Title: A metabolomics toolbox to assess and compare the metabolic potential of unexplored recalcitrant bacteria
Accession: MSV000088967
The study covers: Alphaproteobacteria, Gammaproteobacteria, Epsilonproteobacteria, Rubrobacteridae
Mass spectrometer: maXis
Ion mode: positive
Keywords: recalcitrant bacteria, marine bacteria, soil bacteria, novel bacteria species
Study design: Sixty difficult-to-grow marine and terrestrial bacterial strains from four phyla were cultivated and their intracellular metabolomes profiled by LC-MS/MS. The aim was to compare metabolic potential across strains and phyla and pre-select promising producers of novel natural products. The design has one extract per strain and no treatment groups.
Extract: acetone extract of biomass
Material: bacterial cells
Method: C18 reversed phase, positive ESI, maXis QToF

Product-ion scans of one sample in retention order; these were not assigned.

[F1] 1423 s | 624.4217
# m/z (Th),I(rel)
624.4219,100
622.4318,2
621.9303,2
590.9117,1
590.4094,1
309.2795,1

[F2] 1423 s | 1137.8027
# m/z (Th),I(rel)
1137.8003,100
931.5957,1
927.5657,1
860.5805,2
859.5773,4
857.5495,1
856.5471,2
855.5458,4
815.5538,1
577.3198,1
309.2791,1

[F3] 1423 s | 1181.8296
# m/z (Th),I(rel)
1181.8275,100
1125.7616,1
1113.7954,1
1049.7472,1
971.5882,1
905.6062,1
904.6051,2
903.6039,5
901.5818,1
900.5764,2
899.5698,4
621.3482,1
226.9521,1

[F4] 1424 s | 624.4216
# m/z (Th),I(rel)
624.4217,100
622.4274,1
621.9291,2
309.2791,1

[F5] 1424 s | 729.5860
# m/z (Th),I(rel)
729.5865,100
695.9647,1
695.4625,1
687.4434,3
686.4401,10
624.9257,1

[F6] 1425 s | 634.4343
# m/z (Th),I(rel)
634.4343,100
632.4471,7
602.9088,2
602.4093,3
362.9277,1
309.2800,1
226.9522,5
90.9768,2

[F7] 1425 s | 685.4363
# m/z (Th),I(rel)
685.4360,100
683.4674,1
550.4547,1
549.4497,1
307.2645,1

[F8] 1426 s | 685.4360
# m/z (Th),I(rel)
685.4359,100
683.4765,1
682.9576,1
549.4493,1

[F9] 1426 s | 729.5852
# m/z (Th),I(rel)
729.5859,100
696.4679,1
695.9654,3
695.4638,3
688.4445,2
687.4434,9
686.4395,23
685.4355,2

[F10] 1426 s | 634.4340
# m/z (Th),I(rel)
634.4352,100
632.4492,6
602.9130,2
602.4084,2
569.4548,2
362.9279,1
309.2782,1
226.9524,5
90.9768,2

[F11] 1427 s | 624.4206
# m/z (Th),I(rel)
624.4214,100
622.4297,1
621.9290,2
309.2793,1
305.2483,1

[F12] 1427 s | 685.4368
# m/z (Th),I(rel)
685.4359,100
683.4797,1
549.4481,1
307.2657,1

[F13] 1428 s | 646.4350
# m/z (Th),I(rel)
646.4340,100
644.4434,2
643.9406,2
612.4182,1
611.4117,1
309.2798,2
305.2482,1

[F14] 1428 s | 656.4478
# m/z (Th),I(rel)
656.4473,100
654.4593,5
625.4247,1
624.9220,4
624.4219,6
310.2840,1
309.2793,1
307.2652,1

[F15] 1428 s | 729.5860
# m/z (Th),I(rel)
729.5856,100
695.9660,4
695.4633,4
688.4467,3
687.4420,16
686.4391,38
685.4331,3

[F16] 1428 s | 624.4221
# m/z (Th),I(rel)
624.4215,100
622.4310,1
621.9262,1
309.2791,1

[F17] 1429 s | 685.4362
# m/z (Th),I(rel)
685.4363,100
683.4812,1
307.2647,2

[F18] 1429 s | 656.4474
# m/z (Th),I(rel)
656.4478,100
654.9337,1
654.4611,4
625.4255,1
624.9224,3
624.4222,4
620.4113,1
325.2743,1
310.2831,1
309.2797,2
307.2651,1

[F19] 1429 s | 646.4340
# m/z (Th),I(rel)
646.4348,100
644.4441,1
643.9417,2
310.2823,1
309.2799,2
305.2491,1

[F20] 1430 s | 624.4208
# m/z (Th),I(rel)
624.4214,100
622.4281,1
621.9272,1

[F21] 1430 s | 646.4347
# m/z (Th),I(rel)
646.4341,100
644.4442,1
643.9406,1
310.2832,1
309.2804,2
305.2492,1

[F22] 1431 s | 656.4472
# m/z (Th),I(rel)
656.4473,100
654.9349,2
654.4609,3
625.4263,1
624.9235,2
624.4219,3
589.4782,1
310.2840,1
309.2804,1
307.2638,1

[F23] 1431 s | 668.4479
# m/z (Th),I(rel)
668.4472,100
666.4575,1
665.9528,2
634.9356,1
634.4330,1
633.9299,1
633.4277,1
601.4811,1
599.4651,1
310.2838,1
309.2800,2
307.2636,1
305.2481,1

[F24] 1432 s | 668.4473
# m/z (Th),I(rel)
668.4478,100
666.4581,1
665.9551,2
634.4320,1
633.9297,1
331.2240,1
310.2839,1
309.2798,3
307.2625,1
305.2483,2
81.0704,1

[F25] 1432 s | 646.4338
# m/z (Th),I(rel)
646.4338,100
644.4415,1
643.9395,1
310.2838,1
309.2790,2
305.2474,1

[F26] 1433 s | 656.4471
# m/z (Th),I(rel)
656.4475,100
654.9321,4
654.4606,4
654.4347,3
625.4252,1
624.9236,2
624.4216,4
620.9128,1
620.4120,1
590.4834,1
589.4810,3
310.2830,1
309.2794,2

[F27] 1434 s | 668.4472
# m/z (Th),I(rel)
668.4482,100
666.4583,2
665.9562,3
601.4834,1
331.2227,1
310.2823,1
309.2804,4
307.2648,1
306.2515,1
305.2487,2
129.9888,1

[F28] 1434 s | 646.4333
# m/z (Th),I(rel)
646.4350,100
643.9414,1
309.2798,2
305.2485,1

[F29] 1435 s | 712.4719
# m/z (Th),I(rel)
712.4746,100
710.4871,1
709.9838,1
679.9653,2
679.4641,7
678.9625,15
678.4619,23
646.9371,4
646.4341,4
576.4694,2
575.4671,3
309.2793,3
308.2686,2
307.2644,7
227.2015,5
81.0700,1

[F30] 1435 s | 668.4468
# m/z (Th),I(rel)
668.4479,100
666.4575,2
665.9553,2
310.2829,1
309.2793,3
306.2519,1
305.2477,2

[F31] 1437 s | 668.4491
# m/z (Th),I(rel)
668.4475,100
666.4568,1
665.9551,2
310.2825,1
309.2796,3
305.2486,2
67.0541,1

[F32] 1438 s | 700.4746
# m/z (Th),I(rel)
700.4732,100
698.9558,4
698.4866,3
698.4529,5
669.4500,3
668.9487,8
668.4474,12
563.4673,1
362.9261,2
325.2764,1
310.2829,1
309.2794,3
307.2639,1
294.9385,1
226.9519,2
158.9649,1
90.9767,1

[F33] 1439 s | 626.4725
# m/z (Th),I(rel)
626.4738,100
624.9237,18
624.4227,18
371.2373,2
370.2330,8

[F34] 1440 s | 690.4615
# m/z (Th),I(rel)
690.4608,100
688.4717,2
687.9686,3
626.4733,3
370.2342,1
310.2840,1
309.2788,4
307.2636,1
306.2513,1
305.2482,2

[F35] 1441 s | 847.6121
# m/z (Th),I(rel)
847.6123,100
845.6562,1
226.9525,4

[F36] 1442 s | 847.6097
# m/z (Th),I(rel)
847.6102,100
507.2758,1
226.9515,2
90.9769,1

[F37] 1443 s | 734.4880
# m/z (Th),I(rel)
734.4869,100
731.9979,2
701.9785,2
701.4770,6
700.9749,10
700.4738,14
699.9709,2
699.4600,2
668.9495,2
668.4474,2
626.4765,2
309.2792,6
308.2683,2
307.2646,7
227.2005,6

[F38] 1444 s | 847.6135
# m/z (Th),I(rel)
847.6118,100
226.9523,3
90.9770,2

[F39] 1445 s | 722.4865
# m/z (Th),I(rel)
722.4860,100
720.9648,9
720.4980,3
720.4642,7
691.9615,1
691.4626,3
690.9626,6
690.4598,9
685.4346,1
589.4805,2
325.2750,1
310.2810,1
309.2795,5
307.2635,2

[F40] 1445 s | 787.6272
# m/z (Th),I(rel)
787.6270,100
722.9905,3
722.4880,3
124.0872,2

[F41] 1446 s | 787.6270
# m/z (Th),I(rel)
787.6265,100
722.9849,1
722.4888,2

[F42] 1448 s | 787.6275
# m/z (Th),I(rel)
787.6270,100
756.4979,1
722.4875,2
652.4926,1

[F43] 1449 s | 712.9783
# m/z (Th),I(rel)
712.9764,100
710.9863,1
710.4872,3
627.4794,1
626.4747,1
310.2822,1
309.2797,3
306.2528,1
305.2470,2

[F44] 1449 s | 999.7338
# m/z (Th),I(rel)
999.7319,100
997.6985,1
771.5232,1
717.4749,1
309.2792,3
305.2461,2
226.9512,1

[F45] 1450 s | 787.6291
# m/z (Th),I(rel)
787.6266,100
786.0225,1
757.0002,1
756.4983,1
722.4877,1

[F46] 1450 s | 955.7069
# m/z (Th),I(rel)
955.7062,100
953.7626,1
309.2790,2
226.9519,1

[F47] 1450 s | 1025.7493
# m/z (Th),I(rel)
1025.7466,100
1023.7236,1
956.7129,1
955.7031,1
815.5100,1
771.5227,1
743.4872,1
226.9501,1

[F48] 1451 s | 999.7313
# m/z (Th),I(rel)
999.7319,100
997.6992,1
771.5247,1
717.4759,1
310.2839,1
309.2801,2
307.2634,2
305.2482,1
255.2316,1
226.9513,1

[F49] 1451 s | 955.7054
# m/z (Th),I(rel)
955.7070,100
953.7653,1
953.6674,1
673.4524,1
310.2846,1
309.2798,1
305.2475,1
226.9523,1

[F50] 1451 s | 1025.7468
# m/z (Th),I(rel)
1025.7479,100
1023.7203,1
956.7079,1
955.7064,1
843.5461,1
815.5104,1
772.5251,1
771.5231,1
744.4960,1
743.4935,2
226.9537,1

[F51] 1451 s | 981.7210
# m/z (Th),I(rel)
981.7216,100
979.7058,1
911.6807,1
727.4982,1
699.4672,1
281.2481,1

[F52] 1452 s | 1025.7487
# m/z (Th),I(rel)
1025.7488,100
1023.7181,2
955.7057,1
843.5438,1
772.5301,1
771.5195,2
744.4986,1
743.4916,1
310.2830,1
309.2824,1
281.2486,1
226.9529,1

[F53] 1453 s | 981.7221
# m/z (Th),I(rel)
981.7222,100
979.6973,1
727.4993,1
700.4700,1
699.4675,1
310.2826,1
282.2531,1

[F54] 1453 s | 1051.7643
# m/z (Th),I(rel)
1051.7645,100
1049.7479,4
982.7242,1
981.7211,1
841.5289,1
772.5275,1
771.5212,2
770.5104,1
769.5074,2

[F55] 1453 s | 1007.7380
# m/z (Th),I(rel)
1007.7377,100
1005.7211,3
727.4965,1
725.4802,1

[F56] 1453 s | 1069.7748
# m/z (Th),I(rel)
1069.7742,100
1067.8197,1
1067.7382,8
1000.7343,1
999.7328,1
887.5707,1
859.5376,1
816.5521,1
815.5513,3
788.5216,2
787.5190,2
281.2492,1

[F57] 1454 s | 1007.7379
# m/z (Th),I(rel)
1007.7380,100
1005.7234,2
727.4965,1
725.4826,1
310.2830,1
309.2781,1

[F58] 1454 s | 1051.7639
# m/z (Th),I(rel)
1051.7626,100
1049.7485,1
843.5413,1
841.5261,1
772.5256,1
771.5222,2
770.5117,1
769.5069,2
309.2784,1

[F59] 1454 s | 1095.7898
# m/z (Th),I(rel)
1095.7886,100
1093.7739,2
1026.7487,1
1025.7477,1
997.6837,1
887.5707,1
885.5494,1
816.5535,1
815.5485,4
814.5360,2
813.5323,3
533.2944,1

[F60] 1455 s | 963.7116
# m/z (Th),I(rel)
963.7094,100
961.6945,2

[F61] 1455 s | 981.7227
# m/z (Th),I(rel)
981.7194,100
979.6841,4
701.4775,1

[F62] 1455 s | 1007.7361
# m/z (Th),I(rel)
1007.7364,100
727.4960,1
725.4812,1
309.2778,1

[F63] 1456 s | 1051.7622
# m/z (Th),I(rel)
1051.7644,100
1049.7491,1
843.5439,1
841.5278,1
772.5266,1
771.5227,2
770.5090,1
769.5078,2
310.2826,1
309.2793,1

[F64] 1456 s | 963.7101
# m/z (Th),I(rel)
963.7106,100
961.6938,1

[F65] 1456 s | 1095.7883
# m/z (Th),I(rel)
1095.7894,100
1093.7701,1
1025.7460,1
899.5726,1
887.5690,1
885.5558,1
816.5530,1
815.5484,4
814.5385,1
813.5340,3
309.2799,1

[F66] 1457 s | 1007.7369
# m/z (Th),I(rel)
1007.7375,100
727.4958,1
725.4814,1
310.2835,1
309.2792,1

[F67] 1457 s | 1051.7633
# m/z (Th),I(rel)
1051.7640,100
843.5441,1
841.5272,1
772.5261,1
771.5236,2
770.5114,1
769.5090,2
309.2793,1

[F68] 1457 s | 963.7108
# m/z (Th),I(rel)
963.7115,100
681.4570,1

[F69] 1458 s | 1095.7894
# m/z (Th),I(rel)
1095.7900,100
887.5706,1
885.5561,1
816.5524,1
815.5491,3
814.5372,1
813.5339,3

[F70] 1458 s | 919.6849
# m/z (Th),I(rel)
919.6846,100
917.6577,1

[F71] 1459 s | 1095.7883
# m/z (Th),I(rel)
1095.7896,100
887.5654,1
885.5540,1
816.5512,2
815.5485,4
814.5364,2
813.5330,3
533.2930,1
309.2796,1

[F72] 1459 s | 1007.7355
# m/z (Th),I(rel)
1007.7381,100
799.5189,1
797.5037,1
727.4960,1
725.4821,1
310.2822,1

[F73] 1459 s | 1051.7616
# m/z (Th),I(rel)
1051.7639,100
843.5438,1
841.5280,1
772.5266,1
771.5226,2
770.5121,1
769.5076,2
309.2784,1

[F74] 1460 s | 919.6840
# m/z (Th),I(rel)
919.6845,100
